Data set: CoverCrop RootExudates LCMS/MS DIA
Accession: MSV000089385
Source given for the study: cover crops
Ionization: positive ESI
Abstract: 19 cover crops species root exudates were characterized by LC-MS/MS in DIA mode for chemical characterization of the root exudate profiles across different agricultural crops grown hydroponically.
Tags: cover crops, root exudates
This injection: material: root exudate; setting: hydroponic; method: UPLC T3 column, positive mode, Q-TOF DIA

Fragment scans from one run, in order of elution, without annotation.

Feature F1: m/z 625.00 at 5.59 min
MZ: 240.1742; 334.1072; 114.0917; 228.1724; 158.1172; 538.2948; 238.1580; 91.0543; 352.1182; 242.1895; 105.0703; 564.3611; 149.0956; 131.0849; 115.0544; 119.0852; 431.2239; 230.1898; 398.2191; 252.1738; 140.1072; 121.1010; 384.1439; 145.1003; 226.1573; 128.0636; 538.7969; 93.0698; 335.0981; 531.3881; 203.1432; 129.0688; 223.1357; 322.2408; 279.0956; 95.0856
height: 100; 82; 79; 77; 64; 60; 48; 45; 44; 44; 41; 39; 38; 37; 37; 37; 34; 33; 33; 32; 32; 31; 31; 29; 29; 28; 25; 25; 23; 23; 22; 21; 21; 20; 20; 19

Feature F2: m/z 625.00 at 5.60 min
MZ: 240.1742; 538.2944; 228.1714; 114.0914; 158.1165; 238.1582; 538.7969; 91.0541; 149.0959; 564.3602; 242.1897; 105.0697; 131.0847; 119.0851; 226.1576; 230.1902; 121.1009; 115.0545; 128.0634; 252.1743; 145.1006; 210.1462; 223.1353; 222.1265; 334.1074; 241.1772; 398.2179; 93.0692; 140.1074; 431.2241; 214.1462; 157.0976; 129.0698; 159.1173; 212.1428; 107.0859
height: 100; 71; 57; 53; 37; 36; 32; 30; 30; 29; 27; 27; 26; 26; 26; 23; 22; 22; 21; 21; 20; 20; 20; 19; 19; 18; 17; 17; 17; 16; 16; 15; 15; 14; 13; 13

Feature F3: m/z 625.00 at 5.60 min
MZ: 240.1744; 538.2946; 228.1712; 114.0913; 238.1580; 564.3610; 538.7953; 226.1570; 149.0961; 242.1893; 131.0852; 91.0544; 105.0700; 241.1774; 115.0546; 158.1161; 119.0854; 230.1899; 121.1005; 252.1738; 128.0631; 223.1355; 145.1006; 222.1264; 93.0699; 214.1447; 133.0983; 210.1478; 129.0696; 100.1122; 196.1108; 156.1015; 107.0851; 539.2977; 171.1069; 224.1364
height: 100; 62; 41; 40; 40; 38; 27; 25; 24; 24; 22; 22; 19; 19; 19; 18; 17; 17; 17; 17; 16; 16; 16; 15; 15; 13; 12; 12; 11; 11; 11; 11; 10; 10; 10; 10

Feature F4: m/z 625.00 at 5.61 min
MZ: 240.1743; 238.1579; 564.3599; 538.2942; 114.0914; 228.1697; 226.1568; 149.0959; 241.1773; 242.1894; 538.7954; 131.0851; 91.0543; 105.0698; 119.0849; 121.1003; 115.0541; 565.3638; 230.1894; 252.1740; 128.0628; 223.1360; 145.1007; 222.1279; 196.1115; 210.1269; 93.0696; 244.2052; 214.1453; 230.0976; 239.1609; 100.1121; 334.2372; 421.2310; 477.2643; 224.1394
height: 100; 46; 42; 39; 34; 28; 22; 21; 20; 19; 18; 18; 18; 16; 14; 14; 14; 12; 12; 12; 12; 12; 11; 11; 11; 11; 10; 10; 10; 10; 10; 9; 9; 9; 9; 8

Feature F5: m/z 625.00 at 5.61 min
MZ: 240.1744; 238.1586; 564.3607; 114.0916; 228.1697; 241.1766; 538.2944; 226.1569; 242.1892; 149.0962; 131.0849; 91.0542; 105.0700; 210.1307; 334.2372; 119.0859; 115.0541; 196.1120; 565.3646; 252.1752; 128.0629; 230.1899; 121.1007; 239.1614; 145.1003; 421.2312; 477.2633; 505.3713; 100.1121; 309.2889; 244.2052; 538.7952; 129.0690; 93.0696; 222.1287; 230.0972
height: 100; 54; 42; 31; 21; 19; 19; 19; 17; 17; 15; 14; 14; 13; 12; 12; 12; 11; 11; 11; 11; 11; 11; 10; 10; 9; 9; 9; 9; 8; 8; 8; 8; 8; 8; 7

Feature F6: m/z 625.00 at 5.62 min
MZ: 240.1745; 238.1588; 564.3610; 114.0916; 228.1682; 241.1772; 226.1569; 242.1893; 149.0964; 334.2373; 91.0543; 309.2901; 105.0700; 131.0847; 239.1599; 115.0546; 145.1004; 230.1904; 196.1113; 210.1288; 121.1007; 128.0630; 119.0855; 252.1735; 244.2057; 565.3648; 505.3720; 538.2962; 129.0691; 479.1534; 100.1121; 210.1846; 421.2321; 224.1388; 195.1044; 107.0853
height: 100; 64; 36; 34; 20; 19; 18; 18; 17; 17; 16; 16; 15; 15; 14; 14; 13; 13; 12; 12; 12; 11; 11; 11; 11; 11; 10; 10; 10; 9; 9; 9; 9; 9; 8; 8

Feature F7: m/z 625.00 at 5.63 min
MZ: 240.1741; 238.1584; 114.0913; 564.3607; 228.1676; 242.1887; 210.1319; 226.1558; 91.0545; 149.0957; 131.0846; 105.0699; 241.1763; 309.2888; 334.2373; 115.0540; 244.2052; 230.1899; 145.1009; 479.1519; 119.0858; 128.0623; 252.1734; 121.1004; 265.1074; 239.1622; 196.1105; 100.1123; 93.0694; 236.1408; 129.0694; 225.1502; 210.1844; 107.0854; 224.1414; 341.2438
height: 100; 62; 41; 31; 24; 22; 22; 22; 20; 20; 20; 19; 19; 19; 17; 17; 16; 16; 16; 15; 15; 14; 14; 14; 14; 13; 12; 12; 11; 11; 10; 10; 10; 10; 10; 10

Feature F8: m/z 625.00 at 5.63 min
MZ: 240.1743; 238.1584; 114.0913; 564.3605; 226.1573; 242.1896; 149.0961; 228.1671; 91.0541; 131.0849; 105.0699; 115.0546; 244.2055; 230.1897; 479.1523; 128.0631; 145.1004; 119.0855; 224.1412; 252.1735; 241.1772; 121.1005; 309.2910; 93.0703; 265.1069; 225.1505; 129.0695; 210.1256; 334.2372; 133.0994; 100.1123; 107.0851; 318.1342; 207.0654; 398.2181; 236.1428
height: 100; 54; 50; 33; 28; 27; 27; 26; 26; 25; 24; 23; 23; 22; 21; 20; 20; 20; 19; 18; 18; 18; 18; 15; 15; 14; 13; 13; 13; 13; 12; 12; 12; 12; 12; 12

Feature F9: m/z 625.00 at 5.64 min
MZ: 240.1740; 114.0913; 564.3604; 238.1573; 242.1897; 226.1574; 131.0850; 91.0543; 244.2055; 115.0541; 105.0697; 149.0957; 224.1399; 230.1901; 119.0859; 210.1302; 252.1743; 228.1624; 128.0628; 121.1005; 318.1337; 145.1004; 479.1530; 129.0695; 241.1774; 398.2180; 565.3645; 265.1068; 93.0696; 107.0856; 225.1511; 141.0700; 341.2454; 100.1122; 195.1046; 135.0804
height: 100; 63; 58; 42; 34; 33; 31; 31; 28; 27; 27; 27; 25; 25; 24; 24; 24; 23; 22; 22; 21; 20; 20; 19; 17; 17; 17; 17; 17; 17; 16; 16; 14; 14; 13; 13

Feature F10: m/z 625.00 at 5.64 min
MZ: 240.1742; 564.3610; 114.0915; 226.1579; 242.1899; 238.1572; 244.2054; 91.0545; 149.0957; 131.0848; 318.1343; 115.0545; 105.0698; 565.3643; 230.1900; 224.1415; 119.0855; 128.0631; 252.1748; 121.1008; 210.1312; 93.0695; 145.0998; 479.1530; 241.1765; 398.2186; 228.1589; 107.0854; 210.1488; 225.1498; 141.0694; 100.1130; 208.1110; 129.0694; 265.1071; 77.0389
height: 100; 97; 74; 40; 39; 36; 35; 34; 33; 33; 32; 31; 31; 29; 28; 27; 26; 26; 25; 24; 22; 20; 19; 18; 18; 17; 17; 17; 16; 16; 16; 16; 16; 15; 14; 14

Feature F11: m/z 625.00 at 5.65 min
MZ: 564.3610; 240.1744; 114.0911; 318.1336; 565.3640; 242.1899; 226.1568; 244.2054; 91.0542; 149.0956; 131.0850; 105.0701; 115.0542; 238.1575; 230.1905; 224.1412; 252.1749; 119.0855; 208.1121; 228.1618; 128.0633; 121.1007; 210.1475; 222.1270; 241.1783; 145.1001; 210.1266; 225.1508; 93.0697; 341.2456; 129.0695; 100.1123; 479.1523; 107.0856; 161.0960; 201.0473
height: 100; 76; 53; 30; 29; 28; 26; 26; 26; 23; 23; 22; 21; 21; 21; 20; 20; 19; 19; 18; 18; 16; 16; 16; 15; 14; 14; 13; 13; 12; 12; 12; 11; 11; 11; 10

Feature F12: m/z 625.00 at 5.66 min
MZ: 564.3607; 240.1742; 114.0913; 222.1279; 208.1118; 318.1331; 565.3623; 242.1892; 252.1743; 228.1660; 226.1568; 244.2054; 149.0962; 91.0543; 230.1905; 105.0695; 115.0546; 131.0846; 224.1411; 238.1573; 210.1330; 119.0853; 128.0631; 241.1772; 112.1123; 210.1494; 121.1005; 223.1334; 209.1185; 93.0696; 225.1502; 265.1072; 145.0996; 100.1122; 207.1037; 279.0945
height: 100; 77; 48; 36; 33; 30; 27; 25; 23; 23; 22; 21; 21; 21; 20; 19; 19; 18; 18; 17; 17; 17; 15; 15; 13; 13; 13; 12; 12; 12; 12; 11; 11; 10; 10; 10

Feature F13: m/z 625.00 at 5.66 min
MZ: 564.3604; 240.1745; 222.1281; 208.1119; 114.0913; 565.3638; 228.1673; 318.1338; 242.1892; 252.1736; 149.0956; 244.2055; 91.0539; 230.1898; 226.1559; 131.0843; 112.1122; 105.0700; 207.1037; 119.0852; 223.1327; 210.1296; 115.0539; 560.3066; 128.0639; 224.1410; 121.1010; 238.1576; 241.1771; 209.1168; 93.0698; 193.0880; 165.0714; 225.1507; 479.1533; 210.1485
height: 100; 85; 66; 51; 46; 30; 26; 25; 24; 23; 20; 19; 19; 19; 18; 18; 17; 17; 17; 17; 17; 16; 16; 16; 15; 15; 15; 15; 14; 14; 12; 12; 12; 11; 11; 11

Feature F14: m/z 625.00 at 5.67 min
MZ: 222.1278; 564.3603; 240.1743; 208.1118; 114.0913; 560.3071; 565.3624; 228.1693; 242.1892; 207.1035; 252.1737; 223.1316; 149.0958; 244.2056; 230.1902; 105.0700; 91.0542; 131.0845; 112.1121; 115.0543; 318.1335; 210.1275; 209.1166; 238.1558; 119.0852; 193.0882; 121.1006; 241.1762; 226.1570; 128.0628; 560.8091; 325.1254; 479.1520; 224.1403; 165.0699; 265.1083
height: 100; 88; 81; 66; 45; 29; 25; 24; 23; 23; 23; 21; 19; 18; 18; 18; 18; 17; 17; 17; 17; 17; 16; 16; 15; 15; 14; 14; 14; 13; 13; 13; 12; 12; 12; 11

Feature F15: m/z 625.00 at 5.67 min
MZ: 222.1276; 208.1116; 240.1742; 564.3603; 560.3066; 114.0912; 207.1034; 252.1742; 242.1890; 223.1326; 228.1675; 560.8093; 149.0955; 91.0542; 105.0700; 244.2052; 131.0849; 230.1894; 209.1171; 565.3621; 254.2079; 115.0543; 226.1557; 119.0854; 193.0879; 479.1520; 238.1581; 325.1258; 165.0702; 121.1005; 420.2315; 241.1767; 128.0628; 224.1402; 112.1119; 265.1087
height: 100; 67; 64; 54; 42; 38; 23; 22; 22; 21; 21; 20; 18; 17; 16; 16; 16; 15; 15; 15; 14; 14; 14; 14; 14; 13; 12; 12; 12; 12; 12; 12; 11; 11; 11; 11

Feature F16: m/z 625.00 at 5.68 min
MZ: 222.1278; 208.1121; 240.1741; 560.3076; 114.0915; 252.1741; 564.3602; 560.8094; 242.1897; 228.1703; 223.1326; 230.1900; 149.0953; 207.1037; 131.0852; 226.1575; 91.0544; 420.2312; 238.1573; 105.0703; 254.2092; 115.0540; 475.2488; 244.2051; 325.1257; 479.1523; 209.1165; 210.1464; 165.0705; 119.0855; 193.0884; 121.1008; 210.1275; 128.0631; 265.1077; 149.0235
height: 100; 66; 59; 57; 44; 31; 31; 25; 25; 24; 21; 21; 20; 20; 19; 19; 19; 19; 19; 18; 17; 17; 17; 17; 17; 16; 16; 15; 15; 15; 14; 13; 13; 13; 13; 12

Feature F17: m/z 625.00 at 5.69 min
MZ: 222.1277; 208.1120; 240.1740; 114.0914; 560.3065; 252.1740; 228.1708; 242.1899; 420.2318; 226.1570; 131.0847; 149.0958; 475.2501; 560.8088; 91.0541; 105.0701; 238.1583; 244.2053; 207.1041; 115.0544; 230.1904; 223.1330; 149.0232; 479.1547; 325.1267; 119.0854; 564.3610; 121.1015; 128.0634; 254.2090; 209.1173; 210.1486; 193.0886; 222.0768; 145.0996; 93.0694
height: 100; 69; 69; 66; 57; 57; 44; 36; 30; 30; 28; 28; 27; 27; 27; 26; 26; 26; 25; 25; 24; 23; 23; 22; 22; 21; 20; 19; 19; 18; 18; 17; 17; 16; 16; 16

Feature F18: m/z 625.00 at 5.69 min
MZ: 240.1740; 114.0913; 252.1743; 222.1273; 228.1703; 208.1115; 560.3079; 242.1897; 149.0233; 238.1569; 149.0961; 475.2499; 105.0703; 226.1576; 222.0763; 244.2056; 91.0544; 131.0847; 420.2328; 115.0542; 210.1465; 230.1900; 119.0852; 128.0634; 121.1005; 199.1354; 235.1344; 250.1586; 145.1011; 100.1129; 325.1256; 93.0704; 479.1521; 265.1072; 469.1109; 223.1328
height: 100; 97; 88; 85; 74; 57; 48; 48; 45; 43; 41; 40; 39; 39; 38; 38; 37; 37; 37; 37; 31; 31; 30; 27; 27; 27; 26; 26; 26; 25; 25; 24; 23; 23; 22; 21

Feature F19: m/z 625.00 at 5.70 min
MZ: 240.1743; 114.0914; 252.1745; 228.1704; 222.1275; 242.1899; 149.0234; 238.1573; 222.0765; 149.0959; 91.0543; 226.1571; 244.2054; 131.0851; 105.0700; 475.2502; 115.0542; 210.1282; 208.1102; 469.1107; 199.1364; 119.0856; 235.1352; 250.1590; 121.1009; 210.1481; 128.0615; 230.1892; 93.0697; 145.0999; 241.1772; 560.3075; 479.1537; 100.1119; 325.1260; 618.4535
height: 100; 75; 68; 61; 39; 38; 38; 35; 34; 33; 31; 31; 31; 31; 29; 29; 26; 24; 24; 24; 24; 24; 23; 21; 21; 20; 19; 18; 18; 18; 18; 18; 17; 17; 17; 17

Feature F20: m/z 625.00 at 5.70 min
MZ: 240.1741; 114.0915; 252.1745; 228.1697; 238.1576; 149.0956; 242.1893; 244.2059; 91.0541; 105.0704; 131.0847; 115.0542; 222.1265; 210.1316; 241.1768; 469.1107; 149.0238; 226.1567; 475.2509; 128.0631; 119.0851; 222.0763; 121.1008; 224.1421; 208.1117; 237.0760; 577.3934; 250.1578; 205.1225; 199.1349; 100.1126; 235.1351; 145.1002; 256.2048; 93.0700; 230.1886
height: 100; 51; 42; 36; 26; 26; 25; 24; 23; 23; 21; 21; 20; 20; 20; 20; 20; 18; 18; 17; 16; 16; 16; 13; 13; 13; 12; 12; 12; 12; 12; 12; 12; 11; 11; 11

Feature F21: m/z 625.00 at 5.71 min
MZ: 240.1744; 114.0914; 252.1741; 228.1682; 241.1769; 242.1892; 244.2053; 149.0957; 238.1573; 91.0541; 115.0543; 105.0701; 210.1291; 131.0847; 205.1223; 469.1090; 128.0633; 119.0856; 475.2495; 577.3922; 224.1418; 121.1006; 157.0998; 226.1565; 149.0231; 222.1270; 237.0768; 256.2058; 129.0686; 93.0695; 107.0852; 184.1324; 133.0992; 230.1893; 161.0960; 210.1484
height: 100; 34; 27; 21; 19; 18; 16; 16; 16; 15; 15; 14; 13; 13; 13; 13; 12; 12; 11; 11; 11; 10; 10; 10; 9; 9; 9; 8; 8; 8; 8; 8; 8; 7; 7; 7

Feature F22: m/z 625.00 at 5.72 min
MZ: 240.1744; 114.0913; 252.1743; 241.1766; 242.1886; 244.2053; 228.1669; 238.1566; 205.1226; 91.0540; 149.0961; 105.0699; 115.0542; 131.0851; 577.3920; 210.1296; 119.0861; 157.1003; 128.0629; 475.2498; 121.1009; 248.1431; 224.1399; 256.2057; 226.1570; 184.1318; 196.1115; 171.1053; 222.1264; 93.0699; 469.1091; 129.0691; 142.0784; 237.0786; 141.0689; 133.0991
height: 100; 24; 20; 19; 15; 14; 13; 13; 13; 13; 12; 12; 12; 11; 10; 10; 9; 9; 9; 8; 8; 8; 8; 8; 7; 7; 7; 7; 7; 6; 6; 6; 6; 6; 6; 6

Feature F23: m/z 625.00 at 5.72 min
MZ: 240.1743; 114.0916; 241.1775; 252.1741; 242.1889; 244.2057; 91.0543; 228.1656; 238.1564; 577.3920; 149.0957; 115.0541; 105.0700; 210.1301; 205.1221; 119.0852; 128.0630; 131.0845; 248.1438; 256.2053; 157.0996; 420.2316; 121.1004; 184.1325; 475.2494; 226.1566; 196.1120; 171.1045; 224.1398; 129.0689; 141.0705; 222.1272; 142.0775; 93.0698; 143.0840; 145.1003
height: 100; 25; 20; 19; 15; 14; 13; 13; 12; 12; 12; 12; 12; 11; 10; 10; 10; 9; 8; 8; 8; 8; 7; 7; 7; 7; 7; 7; 7; 6; 6; 6; 6; 6; 6; 5

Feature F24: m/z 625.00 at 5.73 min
MZ: 240.1743; 114.0914; 252.1744; 241.1768; 91.0543; 244.2049; 577.3924; 105.0699; 115.0544; 242.1891; 228.1650; 210.1310; 149.0958; 119.0853; 256.2059; 131.0855; 128.0631; 238.1572; 420.2314; 248.1434; 121.1009; 475.2499; 133.0999; 226.1567; 196.1124; 157.1000; 276.1033; 142.0782; 205.1225; 141.0689; 184.1319; 93.0700; 145.0995; 107.0853; 129.0689; 117.0690
height: 100; 28; 27; 19; 16; 16; 15; 15; 15; 14; 14; 13; 12; 12; 12; 12; 11; 11; 11; 9; 9; 8; 8; 8; 8; 7; 7; 7; 7; 7; 7; 7; 7; 6; 6; 6

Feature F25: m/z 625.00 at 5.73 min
MZ: 240.1738; 252.1740; 114.0914; 105.0699; 91.0542; 115.0539; 119.0856; 244.2048; 577.3909; 241.1768; 128.0629; 242.1893; 256.2054; 149.0958; 131.0845; 420.2317; 228.1625; 133.1002; 276.1028; 141.0700; 121.1009; 475.2500; 142.0777; 238.1556; 226.1560; 93.0703; 77.0389; 210.1265; 254.2090; 129.0696; 157.1006; 117.0690; 210.1413; 253.1767; 248.1410; 145.1001
height: 100; 47; 38; 30; 28; 25; 23; 20; 19; 19; 18; 18; 17; 17; 16; 15; 15; 14; 13; 12; 12; 12; 12; 12; 12; 12; 11; 11; 10; 10; 10; 9; 9; 9; 9; 9

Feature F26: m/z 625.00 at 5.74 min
MZ: 240.1737; 252.1743; 105.0698; 114.0914; 91.0541; 115.0542; 119.0854; 133.0994; 128.0623; 256.2050; 244.2051; 142.0780; 131.0852; 228.1659; 577.3914; 149.0954; 242.1893; 141.0694; 241.1777; 582.3190; 420.2310; 475.2488; 226.1561; 117.0691; 276.1025; 254.2093; 77.0386; 93.0694; 121.0998; 129.0688; 157.0996; 143.0838; 210.1262; 175.1111; 234.1478; 238.1563
height: 100; 69; 49; 46; 42; 39; 36; 28; 24; 24; 23; 22; 22; 21; 20; 20; 20; 20; 18; 18; 18; 16; 16; 16; 16; 15; 15; 15; 14; 14; 14; 14; 13; 12; 12; 12

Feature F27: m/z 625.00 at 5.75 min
MZ: 240.1744; 252.1744; 105.0699; 91.0542; 115.0541; 114.0914; 119.0852; 133.0995; 582.3203; 128.0627; 142.0777; 256.2055; 228.1668; 141.0697; 131.0848; 244.2057; 149.0965; 117.0698; 77.0387; 241.1775; 234.1489; 577.3918; 242.1889; 254.2097; 175.1115; 582.8223; 157.0997; 210.1263; 129.0688; 226.1567; 143.0842; 93.0696; 149.0234; 121.1005; 475.2505; 147.1165
height: 100; 76; 64; 50; 49; 48; 44; 37; 32; 30; 30; 29; 27; 27; 26; 23; 22; 21; 20; 20; 19; 19; 19; 19; 17; 16; 16; 16; 16; 16; 15; 15; 15; 15; 14; 14

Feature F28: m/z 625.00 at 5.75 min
MZ: 240.1746; 105.0699; 252.1742; 115.0542; 114.0914; 91.0541; 119.0854; 582.3197; 133.0997; 142.0782; 256.2052; 131.0847; 128.0623; 210.1314; 141.0695; 244.2053; 149.0232; 117.0694; 77.0385; 241.1781; 149.0963; 493.2039; 582.8212; 228.1722; 129.0690; 93.0698; 234.1482; 254.2087; 242.1895; 226.1569; 157.1000; 175.1108; 316.2267; 329.0837; 577.3915; 147.1160
height: 100; 63; 62; 46; 46; 46; 42; 38; 33; 30; 27; 27; 27; 26; 25; 23; 20; 19; 19; 19; 19; 19; 18; 18; 17; 17; 17; 17; 17; 16; 15; 15; 15; 14; 14; 14

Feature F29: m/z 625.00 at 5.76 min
MZ: 240.1743; 252.1743; 105.0698; 114.0915; 91.0543; 115.0541; 582.3205; 119.0854; 210.1309; 133.0993; 256.2053; 244.2057; 128.0624; 131.0844; 149.0228; 141.0696; 142.0782; 226.1573; 241.1777; 228.1712; 149.0958; 493.2061; 77.0387; 329.0842; 582.8220; 242.1887; 117.0692; 234.1484; 224.1418; 238.1567; 166.0496; 129.0692; 121.1001; 93.0700; 157.1000; 315.1747
height: 100; 56; 49; 46; 41; 36; 34; 32; 31; 28; 27; 25; 23; 22; 21; 20; 19; 19; 19; 18; 18; 17; 17; 16; 16; 16; 15; 14; 14; 14; 13; 13; 13; 13; 12; 12

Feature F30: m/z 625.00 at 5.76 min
MZ: 240.1746; 252.1745; 114.0914; 105.0698; 210.1301; 91.0541; 115.0543; 119.0854; 244.2057; 256.2054; 226.1581; 228.1678; 133.0992; 128.0628; 131.0847; 149.0231; 241.1774; 582.3207; 224.1419; 149.0956; 141.0696; 238.1585; 315.1764; 142.0777; 493.2055; 229.0477; 77.0390; 93.0697; 166.0501; 117.0686; 242.1890; 121.1006; 329.0840; 129.0691; 225.1511; 253.1776
height: 100; 57; 41; 35; 32; 32; 27; 25; 25; 22; 20; 20; 20; 19; 19; 19; 19; 18; 18; 16; 15; 15; 14; 14; 14; 14; 13; 13; 12; 12; 12; 12; 12; 11; 11; 11
